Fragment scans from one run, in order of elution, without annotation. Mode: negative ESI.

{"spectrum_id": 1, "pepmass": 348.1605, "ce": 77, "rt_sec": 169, "moz": [335.995, 148.044, 74.921], "y": [999, 923, 922]}

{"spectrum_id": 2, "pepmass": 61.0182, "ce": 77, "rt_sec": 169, "moz": [61.018], "y": [999]}

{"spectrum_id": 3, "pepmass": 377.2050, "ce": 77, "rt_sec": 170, "moz": [61.989, 55.975, 95.257, 64.179], "y": [999, 556, 471, 418]}

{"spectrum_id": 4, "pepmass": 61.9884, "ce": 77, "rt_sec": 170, "moz": [61.988, 45.994], "y": [999, 60]}

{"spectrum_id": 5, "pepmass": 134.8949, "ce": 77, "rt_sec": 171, "moz": [92.026, 65.015, 66.010, 134.895], "y": [999, 228, 108, 108]}

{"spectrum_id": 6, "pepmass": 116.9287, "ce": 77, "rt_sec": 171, "moz": [116.929, 99.926, 71.050, 73.030, 98.091], "y": [999, 327, 78, 61, 53]}

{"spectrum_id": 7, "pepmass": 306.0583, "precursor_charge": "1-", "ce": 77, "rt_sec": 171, "moz": [61.989, 140.564, 194.255, 58.791, 147.934, 132.401, 60.568, 103.136], "y": [999, 126, 108, 107, 107, 106, 104, 99]}

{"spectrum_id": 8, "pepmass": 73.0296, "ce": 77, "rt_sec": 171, "moz": [73.030, 48.794], "y": [999, 22]}

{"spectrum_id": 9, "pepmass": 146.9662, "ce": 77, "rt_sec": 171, "moz": [61.988, 45.994], "y": [999, 43]}

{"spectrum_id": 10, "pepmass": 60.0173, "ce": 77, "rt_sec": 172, "moz": [60.017], "y": [999]}

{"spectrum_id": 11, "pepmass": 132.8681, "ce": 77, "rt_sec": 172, "moz": [132.868, 65.014, 104.853, 51.963, 42.943], "y": [999, 28, 18, 17, 16]}

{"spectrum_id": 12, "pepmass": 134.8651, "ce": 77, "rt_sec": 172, "moz": [92.026, 134.866, 65.015, 66.010], "y": [999, 214, 207, 103]}

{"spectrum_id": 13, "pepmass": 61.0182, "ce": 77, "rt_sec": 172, "moz": [61.018], "y": [999]}

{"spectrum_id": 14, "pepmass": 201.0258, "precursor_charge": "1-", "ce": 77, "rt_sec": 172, "moz": [59.014, 107.733, 57.729, 82.044, 65.913, 186.588, 54.385, 94.742, 80.722], "y": [999, 99, 98, 92, 86, 86, 84, 81, 80]}

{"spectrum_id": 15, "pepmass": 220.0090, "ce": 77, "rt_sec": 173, "moz": [135.032, 61.989, 92.026, 81.973], "y": [999, 729, 179, 155]}

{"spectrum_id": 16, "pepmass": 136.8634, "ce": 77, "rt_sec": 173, "moz": [136.863, 79.957, 99.926, 42.027, 89.025], "y": [999, 369, 115, 71, 68]}

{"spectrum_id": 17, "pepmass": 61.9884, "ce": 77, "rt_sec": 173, "moz": [61.988, 45.994], "y": [999, 70]}

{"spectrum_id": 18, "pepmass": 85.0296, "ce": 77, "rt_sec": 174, "moz": [85.030, 57.298], "y": [999, 382]}

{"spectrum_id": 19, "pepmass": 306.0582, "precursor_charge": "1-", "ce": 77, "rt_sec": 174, "moz": [61.989, 60.973, 99.035, 213.209, 78.995], "y": [999, 439, 414, 391, 388]}

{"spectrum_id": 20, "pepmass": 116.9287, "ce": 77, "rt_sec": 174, "moz": [116.929, 99.926, 71.050, 89.927], "y": [999, 355, 91, 55]}

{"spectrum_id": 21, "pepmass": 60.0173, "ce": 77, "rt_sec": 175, "moz": [60.017, 59.986], "y": [999, 6]}

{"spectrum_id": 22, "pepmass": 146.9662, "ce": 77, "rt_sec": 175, "moz": [61.988, 45.994], "y": [999, 36]}

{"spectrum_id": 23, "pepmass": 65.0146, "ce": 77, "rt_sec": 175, "moz": [65.015, 64.007], "y": [999, 49]}

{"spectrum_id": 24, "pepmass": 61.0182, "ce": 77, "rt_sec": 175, "moz": [61.018], "y": [999]}

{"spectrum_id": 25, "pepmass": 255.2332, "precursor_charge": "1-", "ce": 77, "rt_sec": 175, "moz": [255.233, 226.996], "y": [999, 21]}

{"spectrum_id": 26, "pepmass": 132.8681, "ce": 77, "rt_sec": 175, "moz": [132.868, 65.015, 109.114, 67.012], "y": [999, 43, 32, 31]}

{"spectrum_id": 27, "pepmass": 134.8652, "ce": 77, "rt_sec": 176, "moz": [134.866, 92.026, 65.015, 66.010, 99.926, 133.016, 70.896, 66.970, 83.932], "y": [999, 747, 179, 99, 37, 31, 30, 29, 27]}

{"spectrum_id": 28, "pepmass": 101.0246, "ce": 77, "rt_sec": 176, "moz": [101.025, 57.035], "y": [999, 238]}

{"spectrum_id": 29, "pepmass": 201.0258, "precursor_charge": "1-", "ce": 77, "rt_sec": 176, "moz": [59.014, 157.036, 78.663, 86.589], "y": [999, 110, 100, 99]}

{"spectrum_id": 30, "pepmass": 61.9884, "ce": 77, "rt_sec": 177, "moz": [61.988, 45.994], "y": [999, 64]}

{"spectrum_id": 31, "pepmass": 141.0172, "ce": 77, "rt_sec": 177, "moz": [59.014], "y": [999]}

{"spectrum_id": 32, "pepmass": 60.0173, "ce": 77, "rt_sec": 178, "moz": [60.017, 59.014], "y": [999, 5]}

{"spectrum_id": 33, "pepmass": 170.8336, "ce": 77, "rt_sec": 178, "moz": [170.834, 85.073], "y": [999, 413]}

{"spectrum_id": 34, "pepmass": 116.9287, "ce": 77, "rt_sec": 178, "moz": [116.929, 99.926, 71.050], "y": [999, 338, 129]}

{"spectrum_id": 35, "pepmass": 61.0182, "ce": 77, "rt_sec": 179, "moz": [61.018], "y": [999]}

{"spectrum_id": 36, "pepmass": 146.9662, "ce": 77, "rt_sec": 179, "moz": [61.988, 45.994], "y": [999, 37]}

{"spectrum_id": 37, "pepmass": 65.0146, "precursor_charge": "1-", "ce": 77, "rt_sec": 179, "moz": [65.015, 64.007], "y": [999, 28]}

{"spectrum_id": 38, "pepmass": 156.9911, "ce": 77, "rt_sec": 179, "moz": [59.014, 52.170, 61.087, 48.139], "y": [999, 105, 99, 99]}

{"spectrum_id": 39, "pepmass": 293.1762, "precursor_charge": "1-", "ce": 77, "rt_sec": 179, "moz": [221.155, 236.106, 220.147, 274.880, 192.117, 71.014, 236.134, 193.159], "y": [999, 711, 517, 118, 68, 67, 54, 39]}

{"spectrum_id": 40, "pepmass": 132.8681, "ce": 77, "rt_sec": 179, "moz": [132.868, 65.015, 41.540, 40.436], "y": [999, 58, 37, 34]}

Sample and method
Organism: Escherichia coli
Acquired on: Thermo Orbitrap Exploris 240
Sample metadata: strain: clinical isolate; time: 4 h; dose: 4x MIC; material: bacterial cell pellet
Dataset: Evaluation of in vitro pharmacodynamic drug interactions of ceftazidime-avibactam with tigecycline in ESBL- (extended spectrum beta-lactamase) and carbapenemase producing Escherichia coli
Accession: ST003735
